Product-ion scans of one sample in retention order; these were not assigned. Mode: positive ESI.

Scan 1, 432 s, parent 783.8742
739.496=54 739.750=81 740.003=64 740.251=46 740.499=20 764.192=400 764.528=493 764.864=250 765.016=38 765.198=139
765.268=40 765.525=112 765.770=25 780.273=20 780.530=33 781.190=51 782.190=37 783.876=999

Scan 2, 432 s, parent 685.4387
104.954=17 184.865=24 186.971=10 202.877=6 214.944=5 228.967=6 254.964=7 266.878=9 346.775=9 519.257=56
520.263=15 681.797=7 682.144=6 682.477=11 683.480=7 685.438=999

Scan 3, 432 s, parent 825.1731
764.193=779 764.528=999 764.863=707 765.196=323 765.530=178 765.863=54 776.016=40 776.272=62 776.520=82 776.775=45
783.536=65 783.872=64 784.209=36 787.780=35 791.033=42 801.786=39 802.044=42 822.547=44

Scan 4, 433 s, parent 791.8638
744.850=83 745.178=68 745.513=61 750.753=89 751.004=100 751.510=66 764.193=784 764.526=999 764.862=787 765.197=433
765.529=346 765.862=145 776.025=65 776.273=150 776.528=103 776.773=77 788.038=56 788.531=58

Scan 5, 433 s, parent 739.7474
184.862=91 228.962=98 268.988=83 519.259=118 563.377=90 587.545=264 588.544=123 679.466=95 681.458=102 711.152=98
714.834=142 715.169=110 718.230=130 719.836=90 721.473=94 736.490=166 737.491=122 739.750=999

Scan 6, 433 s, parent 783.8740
739.492=49 739.746=66 739.997=60 740.246=37 740.499=26 764.192=406 764.526=487 764.861=286 765.019=27 765.195=152
765.262=50 765.523=93 765.764=28 780.208=26 780.274=27 781.188=85 782.193=82 783.873=999

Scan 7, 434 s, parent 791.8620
745.184=54 750.751=54 751.004=76 751.258=44 754.260=75 764.191=787 764.526=999 764.861=751 765.197=499 765.531=388
765.862=153 776.020=88 776.274=159 776.521=83 776.767=64 777.023=46 788.518=56 788.765=43

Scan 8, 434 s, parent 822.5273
763.857=26 764.192=809 764.528=999 764.861=673 765.196=379 765.528=125 765.867=38 776.020=64 776.270=89 776.520=70
776.769=59 790.782=23 798.217=27 798.548=28 801.789=43 802.039=32 802.292=27 802.543=29

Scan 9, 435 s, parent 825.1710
764.192=772 764.527=999 764.861=635 765.196=374 765.528=208 765.864=51 776.020=32 776.270=50 776.522=40 776.775=43
779.535=24 779.778=27 780.024=36 783.537=69 783.877=44 790.784=30 798.554=26 823.554=25

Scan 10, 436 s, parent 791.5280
750.506=52 750.757=59 751.011=59 751.258=49 754.005=55 764.191=729 764.528=998 764.861=999 765.196=709 765.532=331
765.866=95 776.021=64 776.273=91 776.523=86 776.776=63 787.778=84 788.025=55 791.526=73

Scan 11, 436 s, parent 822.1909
764.193=851 764.527=999 764.862=730 765.196=343 765.531=144 765.860=34 776.019=53 776.272=77 776.522=80 776.772=37
777.021=42 779.776=29 798.212=26 801.536=27 801.789=50 802.041=56 802.292=33 802.545=31

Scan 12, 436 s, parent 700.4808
104.956=36 157.093=49 172.951=24 184.864=64 186.970=40 188.948=18 209.923=19 228.964=33 254.966=31 268.983=36
519.253=29 681.453=34 685.202=31 685.946=20 696.962=42 698.690=22 698.957=37 700.481=999

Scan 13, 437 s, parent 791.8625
745.180=40 750.503=46 750.751=67 751.010=62 764.193=754 764.527=999 764.860=659 765.197=461 765.529=262 765.867=116
776.021=71 776.270=86 776.525=107 776.781=52 788.017=42 788.532=43 788.760=43 788.870=50

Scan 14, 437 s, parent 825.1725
764.193=695 764.527=999 764.863=782 765.197=370 765.530=194 765.869=53 776.269=50 776.522=56 780.278=28 783.538=51
783.871=59 784.211=40 791.032=28 798.886=28 801.787=42 802.293=29 812.795=32 823.558=34

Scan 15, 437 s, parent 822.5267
764.192=785 764.528=999 764.862=718 765.196=365 765.530=120 765.863=37 776.020=48 776.275=70 776.523=66 776.777=40
777.022=28 780.026=27 798.211=27 798.550=37 801.790=53 802.042=44 802.292=35 802.543=28

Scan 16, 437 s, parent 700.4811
104.955=22 157.094=32 172.952=37 184.864=38 186.971=57 228.961=22 268.982=34 284.800=22 346.777=21 366.805=17
519.261=32 696.710=18 696.817=25 696.971=27 697.471=17 697.797=18 698.966=26 700.480=999

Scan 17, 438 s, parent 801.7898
744.850=151 745.179=174 764.190=170 764.527=312 765.266=234 765.525=296 778.869=199 779.200=162 783.541=586 783.873=815
784.209=498 784.543=203 798.214=518 798.549=999 798.885=598 799.217=348 799.554=175 801.790=833

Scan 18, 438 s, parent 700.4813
104.956=24 157.094=26 184.862=51 186.970=61 226.860=26 228.963=16 266.871=26 346.782=18 429.278=17 519.260=28
684.838=18 688.457=22 696.462=23 696.712=29 696.962=23 697.539=16 698.966=18 700.481=999

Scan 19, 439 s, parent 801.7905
754.507=205 764.192=209 764.529=206 765.014=182 765.263=236 765.524=250 765.767=235 779.539=188 783.207=198 783.540=740
783.875=860 784.210=490 798.220=700 798.551=999 798.885=770 799.222=316 799.545=219 801.790=884

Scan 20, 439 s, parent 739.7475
184.863=95 268.979=59 519.258=92 587.541=193 588.553=61 684.060=64 696.203=84 696.461=93 696.969=78 706.963=77
711.152=73 711.489=61 714.822=57 715.482=70 724.983=83 736.237=87 737.510=125 739.747=999

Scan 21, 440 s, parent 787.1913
740.001=25 740.250=21 764.193=427 764.528=517 764.862=343 765.196=177 765.262=22 765.527=89 783.204=29 783.539=594
783.874=999 784.209=621 784.544=359 784.880=167 785.213=48

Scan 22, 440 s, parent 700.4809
104.955=43 157.094=44 172.952=17 184.864=22 186.972=32 209.921=20 228.963=34 254.965=18 266.878=35 268.981=32
346.776=19 519.256=17 618.984=17 664.429=18 685.215=22 697.151=23 697.414=16 700.480=999

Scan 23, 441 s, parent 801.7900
754.261=144 764.192=149 764.527=172 765.014=157 765.265=222 765.516=239 765.763=148 783.204=143 783.537=727 783.876=879
784.208=454 784.541=154 798.215=638 798.553=999 798.886=687 799.222=313 799.552=162 801.791=742

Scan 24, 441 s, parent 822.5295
764.193=721 764.528=999 764.863=659 765.196=335 765.528=130 765.866=59 776.021=40 776.274=57 776.524=55 776.774=27
780.027=26 790.786=28 798.214=43 798.553=32 798.888=25 801.789=35 802.041=33 802.289=32

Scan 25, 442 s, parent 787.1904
739.995=24 764.193=383 764.528=452 764.862=314 765.196=178 765.268=23 765.527=73 765.868=22 783.199=29 783.539=556
783.875=999 784.209=703 784.544=420 784.879=154 785.213=48

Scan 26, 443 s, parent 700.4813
104.956=26 148.892=16 157.094=47 186.973=52 196.971=24 206.115=18 228.965=31 254.958=19 266.871=19 268.982=34
459.199=18 467.205=18 538.493=16 678.443=19 685.198=17 696.979=21 698.491=39 700.480=999

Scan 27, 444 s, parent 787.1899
739.748=21 764.191=363 764.526=425 764.861=301 765.196=146 765.528=79 783.204=30 783.539=612 783.874=999 784.210=716
784.544=390 784.877=155 785.215=53 785.548=20

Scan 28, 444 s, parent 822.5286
764.192=771 764.526=999 764.862=689 765.197=314 765.528=113 765.861=44 776.026=24 776.272=48 776.522=43 776.772=32
779.776=34 780.026=30 798.213=37 798.548=44 798.882=28 801.787=31 802.039=42 802.293=31

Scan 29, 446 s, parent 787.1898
739.744=23 764.192=337 764.526=369 764.861=254 765.196=131 765.523=72 783.200=29 783.539=632 783.874=999 784.208=696
784.543=351 784.877=158 785.210=60

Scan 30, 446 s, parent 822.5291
764.192=779 764.527=999 764.861=697 765.195=338 765.528=153 765.860=35 776.277=38 776.521=42 776.768=36 779.781=41
780.023=30 798.215=44 798.547=45 801.787=48 802.037=41 802.286=28 802.543=29 802.884=37

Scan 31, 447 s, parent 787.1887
764.192=277 764.526=340 764.861=234 765.197=110 765.525=66 783.203=30 783.539=602 783.874=999 784.208=685 784.543=376
784.877=152 785.213=48

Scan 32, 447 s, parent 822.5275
764.191=781 764.526=999 764.860=692 765.194=318 765.526=161 776.273=40 776.521=37 776.770=39 779.774=47 798.219=41
798.550=53 798.889=38 801.793=36 802.041=39 802.290=48 802.541=35 802.886=47 803.224=41

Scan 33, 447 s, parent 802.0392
754.259=156 754.502=156 764.526=201 765.264=164 765.517=223 782.870=137 783.202=127 783.537=804 783.873=953 784.209=467
784.545=243 784.881=130 798.216=443 798.549=999 798.884=693 799.219=395 799.551=203 802.040=662

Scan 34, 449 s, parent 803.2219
754.509=106 764.191=120 764.530=100 764.856=103 765.013=106 765.269=195 765.517=212 765.769=163 782.866=89 783.199=130
783.542=887 783.876=864 784.212=579 784.543=285 784.879=157 799.550=103 801.540=405 803.224=999

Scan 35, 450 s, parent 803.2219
754.511=108 764.193=108 764.528=151 764.864=111 765.268=192 765.519=171 765.765=128 766.012=94 783.200=148 783.540=862
783.876=966 784.210=601 784.547=227 784.879=141 790.782=99 799.556=102 801.541=415 803.224=999

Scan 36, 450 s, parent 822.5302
764.193=815 764.528=999 764.863=720 765.198=323 765.534=133 776.516=47 779.779=62 780.280=44 790.783=40 798.217=55
798.551=81 798.894=54 801.791=46 802.043=66 802.284=43 802.548=37 802.891=51 803.222=53

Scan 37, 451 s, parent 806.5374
764.195=230 764.527=282 764.859=203 765.262=181 765.517=190 765.764=140 783.200=115 783.541=723 783.876=999 784.210=565
784.544=327 784.879=144 790.785=116 802.890=529 803.222=938 803.559=619 803.892=324 804.227=128

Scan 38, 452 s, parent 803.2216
754.510=78 754.758=71 764.533=105 764.870=65 765.010=98 765.268=143 765.518=111 765.769=72 783.199=101 783.540=690
783.877=809 784.210=558 784.546=210 784.876=103 791.042=68 799.556=81 801.541=372 803.222=999

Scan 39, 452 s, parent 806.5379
764.192=228 764.527=213 764.862=194 765.263=192 765.515=164 765.767=117 783.200=119 783.540=854 783.875=899 784.210=714
784.543=354 784.874=111 790.784=104 802.887=684 803.223=999 803.557=689 803.893=370 804.225=179

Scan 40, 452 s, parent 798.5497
754.008=158 754.260=220 754.509=176 754.759=152 755.014=102 765.269=120 765.519=157 773.528=88 773.861=110 774.194=87
779.534=73 779.771=136 780.027=128 780.272=73 783.542=101 783.877=122 784.213=73 798.550=999

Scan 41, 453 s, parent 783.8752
447.288=11 496.325=11 739.756=13 739.998=10 743.504=11 764.193=133 764.528=137 764.861=85 765.011=17 765.197=49
765.262=32 765.520=33 765.762=21 766.016=12 780.026=24 780.275=27 780.525=25 783.875=999

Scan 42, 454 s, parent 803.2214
754.254=52 754.515=60 764.529=83 765.013=65 765.263=125 765.518=129 765.765=107 782.868=66 783.204=84 783.540=655
783.874=807 784.209=436 784.541=256 784.878=98 790.784=74 799.556=75 801.536=252 803.220=999

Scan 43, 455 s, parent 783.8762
438.283=11 739.749=9 743.251=10 743.497=10 764.192=104 764.527=97 764.860=59 765.012=14 765.195=30 765.263=26
765.518=28 765.764=19 766.019=11 780.026=21 780.278=33 780.534=17 780.779=10 783.875=999

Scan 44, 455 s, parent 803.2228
754.255=57 754.510=56 764.530=53 765.018=49 765.265=102 765.518=95 783.201=96 783.541=603 783.875=718 784.209=507
784.543=176 784.877=99 785.213=49 790.781=76 791.031=55 799.550=99 801.538=174 803.223=999

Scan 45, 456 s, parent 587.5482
104.955=38 156.961=9 172.955=24 178.958=8 184.865=36 186.970=21 191.042=9 196.972=8 204.899=8 226.856=10
254.965=10 519.256=101 520.261=53 585.537=24 587.548=999

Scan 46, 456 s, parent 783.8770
438.278=9 447.283=10 467.305=9 525.351=13 739.999=10 743.497=12 764.194=82 764.528=87 764.863=47 765.012=14
765.197=25 765.270=17 765.521=31 765.769=16 780.027=25 780.276=25 780.530=20 783.876=999

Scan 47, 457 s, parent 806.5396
764.194=76 764.528=101 764.862=69 765.266=92 765.520=77 783.206=71 783.541=650 783.876=826 784.211=541 784.544=265
784.875=101 790.785=79 791.036=80 802.890=608 803.224=999 803.559=699 803.893=415 804.229=161

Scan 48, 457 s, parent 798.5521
754.009=143 754.259=216 754.510=228 754.762=190 755.011=82 758.016=58 765.266=50 765.516=82 773.860=74 774.198=58
779.532=118 779.781=125 780.024=156 780.278=124 783.551=101 783.874=110 784.211=99 798.551=999

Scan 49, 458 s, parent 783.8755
438.280=9 467.301=8 496.326=11 737.503=9 743.501=8 764.193=62 764.529=65 764.861=40 765.018=10 765.198=22
765.263=22 765.523=21 765.769=11 780.025=17 780.276=26 780.525=14 780.768=9 783.876=999

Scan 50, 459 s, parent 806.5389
764.526=70 765.268=67 765.514=98 765.766=57 782.870=61 783.541=654 783.876=799 784.211=583 784.543=275 784.881=134
790.789=78 791.030=65 802.888=623 803.222=999 803.557=795 803.893=424 804.225=141 804.558=74

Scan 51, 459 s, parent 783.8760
186.099=8 409.260=8 438.281=8 743.248=10 743.504=9 764.195=47 764.529=49 764.862=33 765.017=10 765.198=15
765.265=17 765.522=20 765.766=9 780.028=23 780.275=25 780.531=21 780.771=9 783.876=999

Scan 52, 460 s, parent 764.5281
186.099=16 186.972=15 268.983=17 380.236=16 389.242=13 438.277=9 525.348=10 554.364=11 679.463=11 685.436=82
686.440=26 687.446=9 721.982=9 728.491=14 738.839=11 743.501=14 761.759=11 764.528=999

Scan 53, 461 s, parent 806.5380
764.527=50 765.265=72 765.520=62 782.868=48 783.541=620 783.875=713 784.211=536 784.544=254 784.878=111 790.527=39
790.785=43 791.035=58 802.889=584 803.223=999 803.557=701 803.892=398 804.225=135 804.561=53

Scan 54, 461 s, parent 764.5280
102.090=16 186.971=11 268.982=13 438.285=10 447.287=13 519.265=10 685.438=78 686.441=27 700.487=11 721.729=12
722.233=14 725.486=11 728.738=14 743.755=13 761.507=14 761.766=11 762.003=12 764.528=999

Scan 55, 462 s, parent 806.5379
765.264=60 765.516=52 783.203=46 783.540=628 783.876=787 784.209=487 784.543=259 784.875=96 790.532=41 790.784=62
791.032=72 802.546=39 802.889=632 803.222=999 803.557=694 803.891=386 804.225=194 804.559=73

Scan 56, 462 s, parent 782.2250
186.099=114 409.257=195 438.279=145 467.300=117 764.191=385 764.526=610 764.866=292 765.014=135 765.196=130 765.268=200
765.520=222 765.766=164 778.864=130 779.522=654 779.776=929 780.025=999 780.275=644 780.526=442

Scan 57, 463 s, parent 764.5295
102.091=33 186.097=16 268.982=19 497.273=18 679.461=17 685.440=156 686.445=32 720.171=18 721.989=18 728.493=20
739.521=16 743.510=17 743.755=15 744.004=26 744.249=15 761.754=18 762.005=16 764.529=999

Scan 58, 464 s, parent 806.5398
765.264=37 765.521=37 765.768=31 783.542=550 783.876=654 784.210=437 784.543=198 784.877=91 785.216=29 790.783=41
791.034=50 791.283=39 802.889=511 803.224=999 803.558=692 803.892=383 804.228=153 804.556=68

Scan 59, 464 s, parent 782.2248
351.214=119 389.242=109 409.258=121 438.279=141 467.303=116 496.324=166 743.257=122 743.502=137 764.195=335 764.530=263
764.865=142 765.266=156 765.517=229 779.526=603 779.775=926 780.027=999 780.279=739 780.528=432

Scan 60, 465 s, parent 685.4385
104.955=15 176.041=6 184.862=8 186.971=15 235.966=6 519.260=40 520.269=7 647.364=85 648.368=31 685.438=999

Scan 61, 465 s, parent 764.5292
102.091=50 186.969=23 268.981=24 519.262=31 685.440=235 686.437=99 717.483=30 719.500=23 720.163=24 721.736=24
739.169=30 743.246=30 743.516=22 744.492=24 761.437=33 761.757=30 762.435=40 764.528=999

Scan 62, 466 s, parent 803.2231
754.252=26 754.512=36 754.758=22 765.258=22 765.514=22 779.779=28 780.279=21 783.541=483 783.877=519 784.211=325
784.544=158 784.880=47 785.216=28 790.787=28 791.039=20 799.556=33 801.535=49 803.223=999

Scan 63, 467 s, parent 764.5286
102.090=43 186.970=34 268.986=29 497.273=34 685.439=344 686.440=119 717.738=33 719.820=33 721.728=37 729.255=27
738.841=37 743.009=30 743.256=36 743.752=47 761.431=39 761.764=39 762.436=28 764.527=999

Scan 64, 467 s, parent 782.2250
186.098=138 389.244=109 409.260=140 447.285=123 467.304=142 496.326=120 525.348=112 743.500=109 764.192=112 764.529=180
765.520=120 765.768=113 778.869=114 779.527=547 779.779=999 780.026=941 780.277=703 780.529=372

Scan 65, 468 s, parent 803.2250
754.257=26 754.510=21 765.266=21 779.779=23 780.022=25 780.280=24 783.543=493 783.878=523 784.211=301 784.545=142
784.883=54 785.212=26 790.531=26 790.786=29 791.284=24 799.560=37 801.540=37 803.224=999

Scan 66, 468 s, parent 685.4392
104.956=8 172.955=7 186.973=8 519.257=24 520.264=11 647.365=47 648.377=6 685.439=999

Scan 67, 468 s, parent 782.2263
409.260=124 438.283=170 467.304=126 496.326=107 554.373=103 719.825=136 743.255=116 743.499=134 764.196=106 764.537=153
765.523=124 778.866=107 779.207=112 779.529=600 779.777=908 780.029=999 780.281=621 780.529=519

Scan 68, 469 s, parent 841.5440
783.542=758 783.876=999 784.211=674 784.546=351 784.882=154 785.213=43 794.284=23 794.542=22 817.559=31 817.898=24
827.309=23 827.559=31 838.568=25 838.816=22

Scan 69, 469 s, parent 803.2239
754.261=31 754.508=28 779.528=17 779.780=25 780.028=22 780.281=17 783.544=447 783.876=521 784.210=321 784.547=150
784.880=69 785.213=17 790.535=17 790.790=16 791.035=18 799.556=30 801.539=42 803.225=999

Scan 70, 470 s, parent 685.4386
104.956=7 186.972=15 254.963=6 268.983=17 519.257=39 520.266=13 608.413=5 647.360=23 648.365=17 685.438=999

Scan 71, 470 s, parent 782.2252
186.099=111 389.241=135 409.261=170 438.282=120 438.784=115 447.285=111 467.306=130 496.322=128 719.825=91 743.255=119
764.525=106 765.517=102 778.521=95 779.524=616 779.777=980 780.028=999 780.278=831 780.528=475

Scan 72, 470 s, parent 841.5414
780.021=25 783.542=806 783.876=999 784.210=715 784.545=374 784.882=174 785.214=52 791.200=21 805.290=24 817.566=31
817.903=37 818.238=32 827.305=22 838.563=24 838.823=22

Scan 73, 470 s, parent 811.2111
765.260=46 765.770=43 768.772=84 769.026=61 783.541=771 783.875=999 784.210=898 784.545=555 784.882=349 785.215=108
785.551=67 790.530=69 790.785=120 791.034=122 791.286=86 791.539=43 808.218=52 808.554=44

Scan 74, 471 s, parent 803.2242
754.259=13 754.759=13 758.011=15 758.260=14 765.519=15 779.526=16 780.033=22 780.524=15 783.541=438 783.876=515
784.212=316 784.546=122 784.883=82 785.215=23 791.033=22 799.557=26 801.539=18 803.223=999

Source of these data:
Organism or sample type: Paenibacillus
Mass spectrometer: impact HD
Preparation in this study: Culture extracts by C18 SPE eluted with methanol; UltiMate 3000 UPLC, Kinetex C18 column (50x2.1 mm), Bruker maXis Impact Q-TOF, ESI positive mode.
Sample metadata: treatment: coffee extract; material: bacterial culture extract; time: 96 h; medium: BHI
Study: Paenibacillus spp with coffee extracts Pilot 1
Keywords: Paenibacillus, Coffee
MassIVE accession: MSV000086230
